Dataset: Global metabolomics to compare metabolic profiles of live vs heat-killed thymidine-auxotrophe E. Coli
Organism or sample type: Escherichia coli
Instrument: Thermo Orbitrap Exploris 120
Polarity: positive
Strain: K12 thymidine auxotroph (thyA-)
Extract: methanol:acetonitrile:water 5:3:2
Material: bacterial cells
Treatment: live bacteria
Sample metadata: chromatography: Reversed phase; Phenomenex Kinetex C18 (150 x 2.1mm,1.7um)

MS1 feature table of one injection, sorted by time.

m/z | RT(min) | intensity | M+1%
173.959 | 3.96 | 8.1e4 | -
196.997 | 3.96 | 7.0e4 | -
299.913 | 3.97 | 4.0e5 | -
156.976 | 3.97 | 3.3e5 | -
294.863 | 3.97 | 2.4e5 | -
107.518 | 3.97 | 2.1e5 | -
197.993 | 3.97 | 2.0e5 | -
181.996 | 3.97 | 1.6e5 | -
170.469 | 3.97 | 1.2e5 | -
133.530 | 3.97 | 9.3e4 | -
318.908 | 3.97 | 9.0e4 | -
215.980 | 3.97 | 8.9e4 | -
287.883 | 3.97 | 7.2e4 | -
276.897 | 3.97 | 4.9e5 | -
227.983 | 3.97 | 4.3e5 | -
359.819 | 3.97 | 1.4e5 | -
316.891 | 3.97 | 1.0e5 | -
96.011 | 3.97 | 9.7e4 | -
119.025 | 3.97 | 1.6e5 | -
120.037 | 3.97 | 1.4e5 | -
173.001 | 3.97 | 1.0e5 | -
156.994 | 3.97 | 9.7e4 | -
140.962 | 3.97 | 5.6e4 | -
241.216 | 3.97 | 5.2e4 | -
291.885 | 3.97 | 4.9e4 | -
147.971 | 3.98 | 7.7e5 | -
303.884 | 3.98 | 2.2e5 | -
199.013 | 3.98 | 1.5e5 | -
302.896 | 3.98 | 1.3e5 | -
394.788 | 3.98 | 8.9e4 | -
402.821 | 3.98 | 6.0e4 | -
172.996 | 3.98 | 5.0e4 | -
156.966 | 3.98 | 4.2e5 | -
100.014 | 3.98 | 2.4e5 | -
154.986 | 3.98 | 1.6e5 | -
275.889 | 3.98 | 1.1e5 | -
99.015 | 3.98 | 1.0e5 | -
363.790 | 3.98 | 9.8e4 | -
109.516 | 3.98 | 8.9e4 | -
149.940 | 3.98 | 7.9e4 | -
